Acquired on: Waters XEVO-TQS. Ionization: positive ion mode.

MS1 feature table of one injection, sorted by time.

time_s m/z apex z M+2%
149 180.442 1.7e6 - -
150 177.050 3.8e6 - -
150 137.431 2.3e6 - -
150 95.508 1.9e6 - -
150 176.602 1.9e6 - -
150 138.199 1.5e6 - -
151 110.485 3.5e6 - -
151 119.894 3.4e6 - -
151 98.452 3.2e6 - -
151 83.539 2.9e6 - -
151 118.549 2.7e6 - -
151 60.817 2.4e6 - -
151 122.134 2.2e6 - -
151 137.687 2.1e6 - -
151 56.465 1.7e6 - -
151 93.139 1.7e6 - -
151 72.082 1.6e6 - -
151 136.151 1.6e6 - -
151 193.115 1.6e6 - -
152 71.634 2.2e6 - -
153 110.293 2.0e6 - -
153 153.112 1.8e6 - -
153 136.087 1.5e6 - -
154 219.166 2.8e6 - -
154 219.102 2.4e6 - -
154 196.892 2.2e6 - -
154 99.284 2.0e6 - -
154 125.334 2.0e6 - -
154 67.857 1.8e6 - -
154 74.130 1.6e6 - -
155 117.269 3.6e6 - -
155 121.942 3.2e6 - -
155 279.970 2.8e6 - -
155 180.570 2.7e6 - -
155 157.977 2.2e6 - -
155 108.501 2.1e6 - -
156 279.714 2.3e6 - -
156 137.751 2.1e6 - -
156 158.041 2.1e6 - -
156 176.538 1.8e6 - -
156 133.207 1.5e6 - -
156 60.945 1.5e6 - -
157 280.226 2.7e6 - -
157 112.085 2.4e6 - -
157 97.300 2.4e6 - -
157 111.893 2.0e6 - -
157 67.793 2.0e6 - -
157 114.005 1.9e6 - -
158 117.333 3.1e6 - -
158 123.030 2.1e6 - -
158 122.774 2.0e6 - -
158 97.364 1.9e6 - -
158 74.066 1.7e6 - -
158 120.150 1.6e6 - -
159 55.504 2.3e6 - -
159 83.795 2.2e6 - -
159 149.272 2.1e6 - -
159 58.449 2.0e6 - -
159 69.522 1.9e6 - -
159 120.086 1.9e6 - -
159 178.394 1.8e6 - -
160 176.794 2.5e6 - -
160 161.369 2.5e6 - -
160 82.067 1.9e6 - -
160 155.288 1.7e6 - -
160 152.920 1.5e6 - -
160 70.930 1.4e6 - -
160 152.664 1.3e6 - -
161 176.730 3.3e6 - -
161 138.199 2.7e6 - -
161 121.750 2.6e6 - -
161 71.186 2.4e6 - -
161 109.333 2.1e6 - -
161 132.823 2.0e6 - -
161 56.529 1.6e6 - -
162 279.586 2.4e6 - -
162 121.686 2.2e6 - -
162 119.638 2.1e6 - -
162 116.437 1.9e6 - -
162 122.710 1.8e6 - -
162 57.489 1.7e6 - -
162 152.600 1.6e6 - -
162 157.849 1.6e6 - -
162 159.065 1.4e6 - -
163 152.792 3.5e6 - -
163 180.826 3.2e6 - -
163 83.283 2.7e6 - -
163 280.098 2.6e6 - -
163 132.631 2.5e6 - -
163 71.826 2.2e6 - -
163 134.807 2.1e6 - -
163 60.817 1.7e6 - -
163 92.883 1.7e6 - -
163 84.947 1.5e6 - -
163 112.469 1.5e6 - -
163 119.702 1.5e6 - -
163 173.530 1.3e6 - -
164 123.222 2.7e6 - -
164 193.115 2.6e6 - -
164 56.337 2.4e6 - -
164 57.233 1.7e6 - -
164 176.666 1.6e6 - -
165 132.759 3.0e6 - -
165 149.208 2.8e6 - -
165 176.538 2.5e6 - -
165 71.506 2.1e6 - -
165 81.619 2.0e6 - -
165 138.135 1.9e6 - -
165 157.913 1.9e6 - -
166 154.456 2.7e6 - -
166 197.084 2.1e6 - -
166 71.890 1.6e6 - -
166 164.953 1.2e6 - -
167 97.492 2.3e6 - -
167 197.212 2.0e6 - -
167 66.897 2.0e6 - -
167 82.195 1.9e6 - -
167 73.746 1.9e6 - -
167 280.226 1.8e6 - -
167 138.071 1.7e6 - -
167 140.311 1.6e6 - -
167 177.754 1.6e6 - -
168 72.082 2.2e6 - -
168 67.089 2.0e6 - -
168 119.958 2.0e6 - -
169 180.442 2.5e6 - -
169 80.594 2.5e6 - -
169 81.811 2.2e6 - -
169 132.631 2.2e6 - -
169 112.149 2.0e6 - -
169 180.506 2.0e6 - -
169 60.369 1.8e6 - -
170 218.974 3.0e6 - -
170 179.418 2.8e6 - -
170 137.431 2.0e6 - -
170 70.802 1.8e6 - -
170 280.162 1.7e6 - -
170 159.257 1.5e6 - -
171 196.572 2.6e6 - -
171 113.813 1.8e6 - -
171 72.210 1.8e6 - -
171 120.150 1.7e6 - -
171 123.158 1.7e6 - -
171 157.785 1.7e6 - -
171 82.259 1.5e6 - -
171 85.715 1.4e6 - -
172 122.134 2.4e6 - -
172 196.956 2.1e6 - -
172 157.657 2.0e6 - -
172 159.001 1.9e6 - -
172 120.982 1.7e6 - -
172 157.721 1.6e6 - -
172 81.747 1.5e6 - -
172 133.207 1.4e6 - -
173 84.115 2.5e6 - -
173 121.686 1.9e6 - -
173 67.857 1.6e6 - -
174 81.171 3.3e6 - -
174 83.795 2.9e6 - -
174 161.369 2.7e6 - -
174 123.478 2.5e6 - -
174 219.038 2.4e6 - -
174 104.084 1.8e6 - -
174 192.795 1.8e6 - -
174 157.977 1.8e6 - -
174 138.007 1.6e6 - -
174 197.020 1.5e6 - -
174 135.831 1.5e6 - -
174 130.902 1.4e6 - -
175 218.846 2.8e6 - -
175 73.682 2.2e6 - -
175 58.449 2.1e6 - -
175 74.130 2.0e6 - -
175 59.409 2.0e6 - -
175 152.856 1.9e6 - -
175 81.234 1.8e6 - -
175 218.782 1.6e6 - -
175 196.828 1.4e6 - -
175 219.294 1.4e6 - -
176 181.018 2.9e6 - -
176 181.082 2.8e6 - -
176 112.213 2.2e6 - -
176 68.113 1.6e6 - -
177 81.875 2.1e6 - -
177 137.879 2.0e6 - -
177 73.874 1.9e6 - -
177 121.558 1.9e6 - -
177 74.194 1.8e6 - -
177 192.731 1.7e6 - -
177 196.700 1.7e6 - -
177 107.989 1.6e6 - -
177 103.956 1.5e6 - -
177 104.212 1.3e6 - -
177 173.978 1.3e6 - -
178 139.351 2.7e6 - -
178 83.603 2.5e6 - -
178 70.290 2.4e6 - -
178 80.530 2.2e6 - -
178 180.506 1.9e6 - -
178 69.458 1.9e6 - -
178 70.930 1.8e6 - -
178 103.828 1.6e6 - -
178 219.166 1.6e6 - -
179 95.572 2.5e6 - -
179 135.895 2.1e6 - -
179 152.984 2.1e6 - -
179 173.786 1.9e6 - -
179 119.702 1.7e6 - -
179 66.577 1.7e6 - -
180 119.254 3.2e6 - -
180 81.555 2.2e6 - -
180 196.764 2.1e6 - -
180 137.815 2.0e6 - -
180 67.921 1.9e6 - -
180 158.873 1.8e6 - -
180 279.522 1.7e6 - -
180 120.150 1.7e6 - -
180 177.306 1.5e6 - -
181 160.985 6.2e6 - -
181 132.951 3.3e6 - -
181 82.003 3.3e6 - -
181 180.698 2.7e6 - -
181 86.099 2.2e6 - -
181 160.409 2.0e6 - -
181 58.321 1.9e6 - -
181 70.674 1.5e6 - -
181 134.039 1.5e6 - -
181 86.035 1.3e6 - -
182 176.666 2.3e6 - -
182 120.022 1.7e6 - -
182 92.755 1.3e6 - -
183 122.902 2.4e6 - -
183 111.829 2.3e6 - -
183 219.230 2.2e6 - -
183 157.593 1.8e6 - -
183 82.195 1.5e6 - -
183 85.779 1.5e6 - -
184 57.553 4.5e6 - -
184 124.502 2.9e6 - -
184 97.492 2.2e6 - -
184 280.034 2.2e6 - -
184 96.532 2.1e6 - -
184 92.947 1.8e6 - -
184 87.891 1.7e6 - -
184 56.529 1.5e6 - -
185 122.070 2.6e6 - -
185 74.002 2.2e6 - -
185 81.683 1.8e6 - -
185 134.935 1.8e6 - -
185 93.011 1.7e6 - -
185 137.559 1.6e6 - -
185 119.574 1.5e6 - -
186 118.485 3.1e6 - -
186 73.938 2.6e6 - -
186 87.763 2.4e6 - -
186 111.701 2.2e6 - -
186 112.149 2.1e6 - -
186 66.897 2.0e6 - -
186 74.258 1.9e6 - -
186 134.743 1.6e6 - -
186 120.918 1.6e6 - -
187 176.986 2.8e6 - -
187 152.600 2.4e6 - -
187 67.729 2.1e6 - -
187 121.622 2.0e6 - -
187 123.478 2.0e6 - -
187 119.830 1.7e6 - -
187 196.124 1.7e6 - -
187 122.774 1.6e6 - -
187 158.937 1.5e6 - -
188 112.533 2.6e6 - -
188 67.793 2.2e6 - -
188 219.038 2.0e6 - -
188 294.948 1.5e6 - -
188 121.110 1.3e6 - -
189 117.141 4.7e6 - -
189 122.006 2.7e6 - -
189 80.530 2.5e6 - -
189 197.148 2.3e6 - -
189 132.567 1.9e6 - -
189 177.306 1.9e6 - -
189 279.650 1.8e6 - -
189 82.515 1.8e6 - -
189 111.765 1.8e6 - -
189 119.894 1.6e6 - -
189 153.112 1.5e6 - -
189 136.151 1.2e6 - -
190 219.102 2.0e6 - -
190 279.522 1.8e6 - -
191 278.370 4.4e6 - -
191 280.098 2.1e6 - -
191 180.698 2.0e6 - -
191 66.833 1.8e6 - -
191 158.041 1.7e6 - -
191 87.955 1.7e6 - -
191 71.058 1.6e6 - -
192 157.721 2.1e6 - -
192 74.130 2.0e6 - -
192 74.194 1.9e6 - -
192 122.838 1.7e6 - -
192 82.259 1.4e6 - -
193 81.171 3.0e6 - -
193 149.080 2.9e6 - -
193 154.456 2.8e6 - -
193 80.594 1.8e6 - -
193 153.176 1.8e6 - -
193 197.084 1.6e6 - -
194 155.224 2.7e6 - -
194 137.431 2.3e6 - -
194 57.233 2.1e6 - -
194 108.501 1.9e6 - -
194 137.687 1.8e6 - -
194 70.674 1.5e6 - -
196 180.634 2.7e6 - -
196 176.858 2.4e6 - -
196 137.879 2.1e6 - -
196 82.003 2.0e6 - -
196 152.920 1.9e6 - -
196 86.099 1.7e6 - -
197 279.586 3.2e6 - -
197 81.234 2.2e6 - -
197 279.714 1.9e6 - -
197 174.106 1.7e6 - -
197 169.946 1.6e6 - -
197 164.697 1.4e6 - -
198 192.603 2.5e6 - -
198 158.105 2.2e6 - -
198 70.738 2.1e6 - -
198 109.589 1.9e6 - -
198 121.942 1.9e6 - -
198 111.765 1.8e6 - -
199 109.909 3.0e6 - -
199 81.042 2.6e6 - -
199 95.572 2.5e6 - -
199 83.731 2.4e6 - -
199 82.515 2.1e6 - -
199 119.894 2.0e6 - -
199 218.974 1.8e6 - -
199 123.030 1.7e6 - -
199 95.508 1.6e6 - -
199 180.506 1.4e6 - -
200 111.829 2.6e6 - -
200 133.015 2.4e6 - -
200 149.208 2.2e6 - -
200 121.686 2.0e6 - -
200 119.318 1.9e6 - -
200 134.615 1.9e6 - -
200 219.230 1.8e6 - -
200 81.619 1.8e6 - -
200 122.646 1.7e6 - -
200 109.525 1.7e6 - -
200 133.207 1.6e6 - -
201 56.529 2.3e6 - -
201 83.603 2.2e6 - -
201 72.018 2.1e6 - -
201 132.695 1.9e6 - -
201 90.707 1.4e6 - -
202 279.906 2.9e6 - -
202 193.051 2.6e6 - -
202 280.162 2.5e6 - -
202 140.311 2.3e6 - -
202 123.478 1.6e6 - -
203 192.667 2.5e6 - -
203 81.875 2.0e6 - -
203 73.938 1.7e6 - -
203 120.790 1.7e6 - -
203 60.753 1.7e6 - -
203 173.978 1.5e6 - -
203 132.503 1.4e6 - -
204 196.892 2.7e6 - -
204 180.826 2.6e6 - -
204 83.283 2.0e6 - -
204 71.698 2.0e6 - -
204 176.602 1.9e6 - -
204 158.937 1.7e6 - -
204 137.943 1.6e6 - -
204 71.762 1.4e6 - -
205 66.833 2.4e6 - -
205 122.070 2.1e6 - -
205 67.857 2.1e6 - -
205 66.961 2.0e6 - -
205 107.989 2.0e6 - -
205 58.321 1.9e6 - -
205 158.041 1.5e6 - -
206 148.888 3.4e6 - -
206 125.334 2.7e6 - -
206 55.504 2.5e6 - -
206 121.814 2.4e6 - -
206 82.067 2.1e6 - -
206 108.501 1.9e6 - -
206 133.911 1.9e6 - -
206 73.874 1.9e6 - -
206 280.290 1.6e6 - -
207 116.821 6.8e6 - -
207 111.893 2.7e6 - -
207 74.194 2.1e6 - -
207 81.619 1.9e6 - -
207 73.554 1.9e6 - -
207 152.984 1.9e6 - -
207 111.765 1.8e6 - -
